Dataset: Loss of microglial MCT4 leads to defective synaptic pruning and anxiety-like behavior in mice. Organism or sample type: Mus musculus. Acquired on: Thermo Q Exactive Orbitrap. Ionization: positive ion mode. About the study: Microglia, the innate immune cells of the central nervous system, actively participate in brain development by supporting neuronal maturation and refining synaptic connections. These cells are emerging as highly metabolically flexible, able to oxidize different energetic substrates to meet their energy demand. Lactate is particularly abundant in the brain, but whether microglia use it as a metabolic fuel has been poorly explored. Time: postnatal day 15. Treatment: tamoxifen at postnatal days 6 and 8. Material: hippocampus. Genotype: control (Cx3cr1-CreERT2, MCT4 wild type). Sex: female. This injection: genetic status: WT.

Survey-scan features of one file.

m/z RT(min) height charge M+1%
153.128 0.33 2.7e4 - -
130.050 0.33 2.7e4 - -
109.515 0.34 4.3e4 - -
78.500 0.34 2.8e4 - -
318.886 0.34 4.6e4 - -
82.519 0.34 3.5e4 - -
125.961 0.34 3.5e4 - -
201.973 0.34 3.0e4 - -
231.971 0.35 4.0e4 - -
99.516 0.35 3.6e4 - -
172.953 0.35 2.8e4 - -
371.036 0.37 3.3e4 - -
127.982 0.37 2.2e4 - -
112.510 0.37 4.7e4 - -
86.006 0.37 3.8e4 - -
133.927 0.37 3.7e4 - -
225.132 0.37 2.9e4 - -
141.953 0.38 5.6e4 - -
124.041 0.38 3.7e4 - -
118.032 0.38 3.2e4 - -
98.060 0.38 2.9e4 - -
128.046 0.38 2.7e4 - -
119.957 0.38 2.7e4 - -
307.083 0.38 2.6e4 - -
83.063 0.38 7.0e4 - -
199.076 0.38 4.4e4 - -
173.117 0.38 3.8e4 - -
188.458 0.38 3.7e4 - -
125.003 0.38 3.6e4 - -
184.961 0.38 3.4e4 - -
132.066 0.38 3.2e4 - -
142.967 0.38 3.1e4 - -
382.837 0.38 2.7e4 - -
90.020 0.38 2.6e4 - -
193.122 0.38 2.6e4 - -
118.065 0.38 2.5e4 - -
110.017 0.39 1.8e5 - -
154.984 0.39 1.6e5 - -
102.030 0.39 1.3e5 - -
133.975 0.39 9.9e4 - -
131.979 0.39 4.9e4 - -
153.033 0.39 4.2e4 - -
155.001 0.39 4.2e4 - -
326.920 0.39 4.1e4 - -
211.132 0.39 4.0e4 - -
130.492 0.39 3.7e4 - -
87.092 0.39 3.3e4 - -
110.009 0.39 3.2e4 - -
329.918 0.39 2.8e4 - -
236.957 0.39 2.7e4 - -
249.970 0.40 3.8e4 - -
125.982 0.40 3.8e4 - -
119.014 0.40 3.7e4 - -
133.979 0.40 2.7e4 - -
234.170 0.40 2.7e4 - -
112.520 0.40 4.7e4 - -
107.951 0.40 3.1e4 - -
79.520 0.41 1.4e5 - -
143.107 0.41 3.1e4 - -
165.091 0.41 3.1e4 - -
97.040 0.41 3.0e4 - -
186.118 0.41 2.8e4 - -
104.523 0.42 1.1e5 - -
120.015 0.42 6.1e4 - -
141.953 0.42 5.1e4 - -
142.991 0.42 3.8e4 - -
89.002 0.42 3.2e4 - -
109.065 0.42 3.2e4 - -
141.965 0.42 4.9e4 - -
113.036 0.42 4.8e4 - -
215.016 0.42 4.5e4 - -
170.958 0.42 4.5e4 - -
140.982 0.42 4.1e4 - -
181.084 0.42 4.1e4 - -
209.970 0.42 4.0e4 - -
151.983 0.42 3.8e4 - -
282.905 0.42 3.6e4 - -
222.504 0.42 3.5e4 - -
127.972 0.42 3.5e4 - -
200.991 0.42 3.1e4 - -
127.982 0.42 2.9e4 - -
122.097 0.42 2.8e4 - -
68.993 0.43 3.3e5 - -
90.977 0.43 2.8e5 - -
209.946 0.43 1.9e5 - -
123.049 0.43 1.7e5 - -
94.521 0.43 5.5e4 - -
124.041 0.43 5.2e4 - -
97.534 0.43 4.7e4 - -
126.537 0.43 3.7e4 - -
260.924 0.43 3.2e4 - -
111.055 0.43 3.2e4 - -
213.185 0.43 3.0e4 - -
139.999 0.43 2.9e4 - -
129.052 0.43 2.7e4 - -
168.990 0.43 2.5e4 - -
183.982 0.43 4.9e4 - -
269.921 0.43 3.2e4 - -
161.973 0.43 3.1e4 - -
164.067 0.43 2.7e4 - -
131.979 0.44 5.1e4 - -
151.076 0.44 3.4e4 - -
323.888 0.44 3.1e4 - -
72.045 0.44 2.5e4 - -
130.050 0.44 2.2e4 - -
110.009 0.45 3.4e4 - -
235.960 0.46 4.7e4 - -
127.112 0.46 3.2e4 - -
227.128 0.46 3.1e4 - -
124.087 0.46 2.8e4 - -
112.520 0.46 5.3e4 - -
133.975 0.47 9.2e4 - -
104.107 0.47 5.1e4 - -
93.015 0.47 5.1e4 - -
143.107 0.47 3.6e4 - -
382.837 0.47 3.2e4 - -
236.907 0.47 1.6e5 - -
130.492 0.47 5.3e4 - -
132.531 0.47 4.1e4 - -
168.010 0.47 3.7e4 - -
121.027 0.47 3.5e4 - -
201.972 0.47 3.3e4 - -
97.040 0.47 3.2e4 - -
136.076 0.47 3.2e4 - -
225.132 0.47 3.1e4 - -
167.006 0.47 3.1e4 - -
157.123 0.47 3.0e4 - -
77.999 0.48 5.7e5 - -
110.016 0.48 1.7e5 - -
123.049 0.48 1.6e5 - -
154.984 0.48 1.4e5 - -
298.877 0.48 1.1e5 - -
106.029 0.48 5.2e4 - -
131.979 0.48 4.9e4 - -
261.917 0.48 4.2e4 - -
227.201 0.48 4.2e4 - -
155.071 0.48 3.9e4 - -
181.123 0.48 3.7e4 - -
140.991 0.48 3.3e4 - -
329.918 0.48 3.0e4 - -
285.893 0.48 5.5e4 - -
91.528 0.48 4.6e4 - -
232.928 0.48 3.5e4 - -
195.100 0.48 3.5e4 - -
169.998 0.48 3.4e4 - -
125.003 0.48 2.9e4 - -
100.033 0.49 2.1e5 - -
133.975 0.49 7.9e4 - -
169.123 0.49 4.4e4 - -
157.029 0.49 4.2e4 - -
115.017 0.49 3.4e4 - -
150.014 0.49 3.0e4 - -
210.933 0.49 2.9e4 - -
103.956 0.49 2.3e4 - -
102.037 0.50 1.3e5 - -
128.046 0.50 2.8e4 - -
88.525 0.51 6.4e4 - -
97.029 0.51 3.4e4 - -
72.937 0.51 2.5e5 - -
93.024 0.51 3.2e4 - -
130.522 0.51 2.6e4 - -
124.087 0.51 2.4e4 - -
112.956 0.52 3.0e4 - -
164.136 0.52 3.8e4 - -
197.154 0.52 3.5e4 - -
83.062 0.53 1.3e5 - -
83.064 0.53 5.0e4 - -
87.056 0.53 2.6e4 - -
129.091 0.54 3.7e4 - -
102.031 0.54 1.1e5 - -
211.170 0.54 2.5e4 - -
113.960 0.55 1.8e5 - -
125.964 0.55 9.1e4 - -
102.039 0.55 5.9e4 - -
131.969 0.55 5.7e4 - -
116.524 0.55 5.2e4 - -
182.996 0.55 5.0e4 - -
127.972 0.55 4.0e4 - -
138.480 0.55 3.6e4 - -
180.471 0.55 3.6e4 - -
143.107 0.55 3.3e4 - -
172.953 0.55 3.2e4 - -
142.967 0.55 3.2e4 - -
102.038 0.55 1.3e5 - -
154.486 0.55 9.3e4 - -
173.001 0.55 6.1e4 - -
314.850 0.55 5.4e4 - -
140.952 0.55 4.9e4 - -
124.059 0.55 4.8e4 - -
167.107 0.55 4.6e4 - -
173.117 0.55 4.3e4 - -
121.101 0.55 3.4e4 - -
133.979 0.55 3.3e4 - -
125.961 0.55 3.1e4 - -
241.216 0.55 3.1e4 - -
269.921 0.55 3.1e4 - -
68.994 0.56 3.4e5 - -
72.937 0.56 2.8e5 - -
203.223 0.56 1.8e5 - -
100.033 0.56 1.7e5 - -
